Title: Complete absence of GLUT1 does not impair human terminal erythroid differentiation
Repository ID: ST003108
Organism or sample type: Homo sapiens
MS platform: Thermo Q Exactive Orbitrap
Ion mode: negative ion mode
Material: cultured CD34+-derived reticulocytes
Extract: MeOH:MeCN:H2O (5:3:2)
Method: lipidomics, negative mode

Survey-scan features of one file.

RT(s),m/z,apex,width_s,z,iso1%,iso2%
10,235.9609,7.9e3,4,-,-,-
11,263.1655,1.2e4,5,-,-,-
11,198.0774,1.1e4,7,-,-,-
11,198.9410,1.0e4,2,-,-,-
11,214.1082,8.7e3,4,-,-,-
11,245.1041,1.1e4,4,-,-,-
18,698.8146,1.5e5,5,-,-,-
20,582.8967,1.7e5,5,-,-,-
21,141.0520,1.5e5,7,-,-,-
21,259.0733,1.4e5,6,-,-,-
22,165.0270,1.2e5,4,-,-,-
22,145.0970,6.9e4,9,-,-,-
23,141.0101,1.3e5,6,-,-,-
23,343.1058,9.6e4,5,-,-,-
23,208.8446,6.7e4,3,-,-,-
23,184.9848,6.4e4,9,-,-,-
23,288.8820,4.7e4,4,-,-,-
23,350.8170,4.5e4,3,-,-,-
23,399.9796,4.6e4,17,-,-,-
23,239.0704,4.3e4,10,-,-,-
24,267.0656,1.5e5,13,-,-,-
24,322.0690,9.6e4,5,-,-,-
24,159.9745,4.8e4,11,-,-,-
24,138.0549,4.0e4,67,-,-,-
25,141.0215,1.2e5,11,-,-,-
25,335.0895,7.5e4,7,-,-,-
25,311.0446,5.0e4,6,-,-,-
25,269.0813,4.9e4,9,-,-,-
25,381.0090,4.2e4,13,-,-,-
25,198.9171,3.9e4,4,-,-,-
25,481.9828,2.8e4,7,-,-,-
25,141.1901,6.9e4,5,-,-,-
25,223.0753,5.4e4,13,-,-,-
26,140.8407,5.8e4,6,-,-,-
26,365.0315,5.7e4,14,-,-,-
26,222.1244,4.1e4,5,-,-,-
26,189.0384,3.7e4,5,-,-,-
26,136.0392,1.1e5,5,-,-,-
26,129.0908,7.9e4,12,-,-,-
26,299.0063,7.1e4,44,-,-,-
26,248.1404,4.2e4,58,-,-,-
26,128.0341,2.9e4,43,-,-,-
27,583.3601,9.3e4,6,-,-,-
27,209.1540,5.6e4,3,-,-,-
27,166.0976,4.7e4,45,-,-,-
27,240.0903,2.6e4,2,-,-,-
27,231.1249,2.4e4,32,-,-,-
27,275.0174,2.0e4,14,-,-,-
27,166.0612,1.8e4,33,-,-,-
27,253.1445,4.0e4,2,-,-,-
27,221.0598,3.0e4,13,-,-,-
27,191.0930,2.7e4,37,-,-,-
27,325.1657,2.7e4,7,-,-,-
27,312.1142,2.5e4,2,-,-,-
27,181.0974,7.1e4,105,-,-,-
27,151.0502,5.2e4,58,-,-,-
27,237.1123,4.7e4,3,-,-,-
27,158.0813,2.5e4,133,-,-,-
27,168.0768,2.3e4,40,-,-,-
27,205.0976,2.2e4,60,-,-,-
28,158.9381,1.2e5,125,-,-,-
28,168.0017,8.4e4,12,-,-,-
28,252.0738,1.8e4,6,-,-,-
28,149.0084,1.0e5,7,-,-,-
28,341.0769,2.6e4,2,-,-,-
28,132.8666,2.4e4,22,-,-,-
28,279.0768,2.2e4,2,-,-,-
28,265.0499,2.0e4,11,-,-,-
28,166.0394,1.6e4,4,-,-,-
29,303.1214,8.3e4,3,-,-,-
29,317.9765,7.2e4,45,-,-,-
29,243.0999,2.9e4,2,-,-,-
29,151.0388,2.1e4,4,-,-,-
30,283.0286,1.0e5,44,-,-,-
30,257.1757,2.8e4,4,-,-,-
30,875.1451,1.8e4,4,-,-,-
30,269.1759,1.3e5,4,1,19,-
30,327.1815,6.3e4,4,-,-,-
30,138.0184,2.2e4,8,-,-,-
30,182.9206,1.7e4,9,-,-,-
30,225.1491,1.4e4,3,-,-,-
31,177.0912,3.1e4,3,-,-,-
31,149.0597,1.5e4,6,-,-,-
31,246.1013,2.2e4,27,-,-,-
31,221.0661,2.0e4,29,-,-,-
31,227.1397,1.8e4,60,-,-,-
32,370.0694,5.8e4,3,2,47,-
32,267.1715,1.3e4,2,-,-,-
32,141.0204,6.2e4,8,-,-,-
32,161.8930,4.6e4,44,-,-,-
32,180.9227,2.4e4,17,-,-,-
32,213.9078,1.8e4,32,-,-,-
32,150.0008,1.5e4,4,-,-,-
32,189.8810,1.2e4,4,-,-,-
33,192.9579,7.3e4,44,-,-,-
33,329.2335,3.3e4,4,-,-,-
33,267.1238,2.9e4,4,-,-,-
33,347.0400,1.8e4,6,-,-,-
33,239.1283,1.5e4,29,-,-,-
33,214.9235,1.4e4,6,-,-,-
